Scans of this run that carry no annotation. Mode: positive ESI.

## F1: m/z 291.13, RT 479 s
strong (>30%): 273.090
medium (5-30%): 161.014 231.087 245.027 246.079 247.107 255.062 263.184 272.183 274.163

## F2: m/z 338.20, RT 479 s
strong (>30%): 320.139
medium (5-30%): 264.118 276.214 278.106 292.113 294.079 302.179 306.038 310.061 321.012

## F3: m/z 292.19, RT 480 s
strong (>30%): 274.056
medium (5-30%): 218.180 232.042 234.098 246.083 248.103 256.099 260.097 264.161 275.091

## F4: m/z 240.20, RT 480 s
strong (>30%): 166.177 222.067
medium (5-30%): 194.080 208.092 223.095
weak (<5%): 180.113 195.218 204.110

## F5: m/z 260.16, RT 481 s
strong (>30%): 160.075 214.091 242.055 243.038
medium (5-30%): 200.083 201.209 215.056 216.113 217.983 231.992

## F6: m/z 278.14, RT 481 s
strong (>30%): 260.053
medium (5-30%): 99.976 218.172 232.135 233.090 234.164 242.054 250.077 259.079 261.038

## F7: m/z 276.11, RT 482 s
strong (>30%): 258.092
medium (5-30%): 202.023 214.114 230.191 232.128 240.252 247.158 248.078 257.084 258.922

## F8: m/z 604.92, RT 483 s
strong (>30%): 586.195 587.157
medium (5-30%): 542.196 543.101 560.213 561.151 567.895 568.744 569.336 588.031

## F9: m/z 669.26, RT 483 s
strong (>30%): 651.118
medium (5-30%): 589.081 608.337 623.370 625.114 633.206 650.385 652.083 659.663 660.538

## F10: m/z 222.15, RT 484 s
strong (>30%): 120.933 130.889 162.967 204.050
medium (5-30%): 102.922 135.076 175.998 178.051 203.101 205.056

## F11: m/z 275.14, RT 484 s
strong (>30%): 257.070
medium (5-30%): 229.126 231.108 245.022 247.096 258.150
weak (<5%): 215.043 230.216 233.089 256.161

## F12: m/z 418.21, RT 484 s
strong (>30%): 400.212 401.226
medium (5-30%): 356.259 372.191 373.079 374.085 382.135 383.015 386.131 399.192

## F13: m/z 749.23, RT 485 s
strong (>30%): 731.181
medium (5-30%): 575.204 659.112 704.293 705.345 713.158 730.259 732.188 739.903 740.465

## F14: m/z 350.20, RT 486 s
strong (>30%): 332.106
medium (5-30%): 288.153 290.137 304.177 305.166 306.224 314.144 331.072 332.993
weak (<5%): 315.096

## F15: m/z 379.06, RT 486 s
strong (>30%): 360.207 361.053
medium (5-30%): 333.125 334.175
weak (<5%): 316.205 332.189 335.237 342.195 343.029 362.121

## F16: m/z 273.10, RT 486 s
strong (>30%): 255.060
medium (5-30%): 213.206 227.051 228.071 229.144 231.105 238.061 245.180 254.255 256.091

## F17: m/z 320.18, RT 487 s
strong (>30%): 302.119
medium (5-30%): 230.204 246.152 258.191 274.173 276.127 284.140 288.215 292.258 303.001

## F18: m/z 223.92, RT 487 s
strong (>30%): 205.010 206.081
medium (5-30%): 120.960 122.015 130.982 131.933 163.034 163.977 178.064 206.974

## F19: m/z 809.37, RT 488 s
strong (>30%): 791.087
medium (5-30%): 653.276 745.042 746.908 765.287 772.951 774.260 778.171 779.154 792.125

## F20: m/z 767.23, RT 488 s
strong (>30%): 749.185
medium (5-30%): 704.924 723.249 730.591 731.362 732.332 748.466 750.262 757.619 758.210

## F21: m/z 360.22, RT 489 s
strong (>30%): 342.099 343.085
medium (5-30%): 262.165 298.162 314.170 315.115 316.242 324.078 325.123 341.314

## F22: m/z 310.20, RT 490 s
strong (>30%): 292.068 310.197
medium (5-30%): 248.179 250.148 264.142 266.250 274.114 278.040 282.131 293.026

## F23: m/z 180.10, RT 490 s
strong (>30%): 161.942
medium (5-30%): 104.893 151.978
weak (<5%): 133.968 138.116 162.913

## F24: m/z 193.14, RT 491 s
strong (>30%): 174.975
medium (5-30%): 116.890 146.979 151.003 164.957 176.052
weak (<5%): 148.129 149.023 149.994 151.964

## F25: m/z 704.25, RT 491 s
strong (>30%): 686.169
medium (5-30%): 624.143 637.322 650.275 660.269 668.064 668.752 672.354 685.296 687.049

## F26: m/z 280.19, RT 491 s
strong (>30%): 262.059
medium (5-30%): 206.153 217.965 234.036 236.085 244.114 248.073 252.122 263.043
weak (<5%): 220.084

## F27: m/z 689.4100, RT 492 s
strong (>30%): 671.049
medium (5-30%): 609.281 610.238 627.208 645.200 653.038 654.111 671.969 672.609 680.125

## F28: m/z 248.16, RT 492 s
strong (>30%): 198.174 230.117
medium (5-30%): 159.982 202.112 204.141 212.976 220.073 231.005
weak (<5%): 148.036 161.020

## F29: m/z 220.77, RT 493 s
strong (>30%): 202.062 203.043
medium (5-30%): 174.016 174.991 176.108 177.077 178.037 190.111 191.994 193.015

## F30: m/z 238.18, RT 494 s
strong (>30%): 178.113 220.082
medium (5-30%): 192.166 220.999
weak (<5%): 193.108 194.059 196.023 202.074 206.026 209.997

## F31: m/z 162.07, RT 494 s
strong (>30%): 118.870 119.855
medium (5-30%): 133.942 137.821 143.961
weak (<5%): 144.997

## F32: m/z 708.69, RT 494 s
strong (>30%): 690.153 691.270
medium (5-30%): 647.151 664.341 665.363 672.197 672.887 676.408 692.648 699.350

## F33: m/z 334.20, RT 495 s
strong (>30%): 176.036 316.061
medium (5-30%): 220.102 244.232 272.062 274.176 288.151 290.187 298.194 317.036

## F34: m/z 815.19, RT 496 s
strong (>30%): 797.090
medium (5-30%): 509.139 675.410 735.006 771.135 778.489 783.283 792.150 796.235 797.855

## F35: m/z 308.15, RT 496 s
strong (>30%): 290.095
medium (5-30%): 244.135 246.111 248.098 262.149 263.121 264.166 272.114 289.208 291.006

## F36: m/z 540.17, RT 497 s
strong (>30%): 522.124 523.087
medium (5-30%): 478.235 494.231 495.170 496.251 503.333 504.114 505.014 521.191

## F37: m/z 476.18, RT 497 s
strong (>30%): 457.154 458.221
medium (5-30%): 414.207 429.176 430.051 431.131 432.211 440.258 440.952 459.213

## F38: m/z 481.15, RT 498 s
strong (>30%): 462.177 463.138
medium (5-30%): 420.185 434.160 435.079 436.172 437.169 444.226 445.069 464.141

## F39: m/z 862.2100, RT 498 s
strong (>30%): 818.288 843.278 843.994 844.637
medium (5-30%): 772.740 803.328 826.038 831.157 839.849 845.408

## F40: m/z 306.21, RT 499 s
strong (>30%): 262.175 288.061
medium (5-30%): 220.154 244.155 246.145 260.163 270.114 274.115 278.211 289.086

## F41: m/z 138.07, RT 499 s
strong (>30%): 95.901 96.886 110.012 120.012
medium (5-30%): 81.965 83.035 106.124 109.052 111.038 120.882

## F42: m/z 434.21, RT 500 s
strong (>30%): 416.198 417.108
medium (5-30%): 388.126 389.023 390.195 391.166 398.192 399.030 402.169 415.293

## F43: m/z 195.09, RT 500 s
strong (>30%): 137.976 176.999
medium (5-30%): 151.008 153.002 167.050 177.987
weak (<5%): 133.044 149.099 150.040 176.057

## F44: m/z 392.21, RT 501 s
strong (>30%): 346.241 374.140
medium (5-30%): 330.188 332.090 347.178 348.228 356.141 375.059
weak (<5%): 328.008 360.040

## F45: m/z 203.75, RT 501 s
strong (>30%): 125.919 184.977 186.001
medium (5-30%): 134.023 161.118 161.973 167.970 174.945 176.004 186.965

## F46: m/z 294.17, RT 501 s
strong (>30%): 276.120
medium (5-30%): 234.098 248.150 249.150 250.095 258.065 262.084 275.098 277.009
weak (<5%): 266.117

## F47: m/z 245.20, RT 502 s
strong (>30%): 113.920 186.037 227.063 228.096
medium (5-30%): 168.100 199.100 200.993 210.095 217.099
weak (<5%): 132.049

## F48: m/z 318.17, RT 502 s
strong (>30%): 300.178
medium (5-30%): 258.066 272.099 274.152 282.106 301.022
weak (<5%): 244.008 255.963 290.076 309.358

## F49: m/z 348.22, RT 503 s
strong (>30%): 330.180 331.090
medium (5-30%): 286.153 302.126 303.207 304.181 312.157 312.973 316.025 329.207

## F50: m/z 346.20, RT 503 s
strong (>30%): 328.086 329.062
medium (5-30%): 248.063 286.162 288.166 300.187 302.182 310.231 311.136 318.188

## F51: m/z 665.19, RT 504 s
strong (>30%): 646.180 647.153
medium (5-30%): 575.066 603.047 620.154 621.221 628.417 629.126 629.998 648.084

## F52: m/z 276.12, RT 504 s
strong (>30%): 258.082
medium (5-30%): 190.041 205.148 216.111 217.091 230.113 232.097 234.042 248.089 259.110

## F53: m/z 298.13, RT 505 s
strong (>30%): 280.163
medium (5-30%): 238.060 252.000 253.105 254.083 262.031 270.122 279.132 281.122 288.829

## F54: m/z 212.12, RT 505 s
strong (>30%): 93.964 118.936 194.045 195.068
medium (5-30%): 152.086 166.088 183.981
weak (<5%): 170.009 176.158 179.939

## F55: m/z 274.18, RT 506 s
strong (>30%): 256.095
medium (5-30%): 214.220 228.069 229.110 230.066 231.086 244.012 246.012 257.052 259.212

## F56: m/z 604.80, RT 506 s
strong (>30%): 569.025 586.139 587.141
medium (5-30%): 543.162 551.134 559.118 560.236 561.125 568.119 588.065

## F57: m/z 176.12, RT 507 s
strong (>30%): 148.036 157.984 161.053
medium (5-30%): 129.926 132.084 132.967 134.114 139.930 149.033 159.006

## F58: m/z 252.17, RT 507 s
strong (>30%): 194.085 234.115
medium (5-30%): 138.004 166.030 206.023 235.085
weak (<5%): 178.017 192.084 208.143 224.011

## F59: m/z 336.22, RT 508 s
strong (>30%): 318.186
medium (5-30%): 272.076 274.111 290.134 292.054 300.195 319.072
weak (<5%): 276.102 301.021 304.122

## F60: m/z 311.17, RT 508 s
strong (>30%): 293.044
medium (5-30%): 134.972 163.148 181.033 185.055 251.121 265.143 267.095 275.126 294.031

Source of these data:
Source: Spheciospongia vesparium
Acquired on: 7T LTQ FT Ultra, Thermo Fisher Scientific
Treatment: inhalant reef water
Material: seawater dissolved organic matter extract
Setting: near-shore hard bottom reef
Method: reverse phase LC, positive ESI, FT-ICR
Title: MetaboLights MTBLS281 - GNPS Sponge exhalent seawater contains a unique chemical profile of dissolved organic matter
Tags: Coral reef sea water
Repository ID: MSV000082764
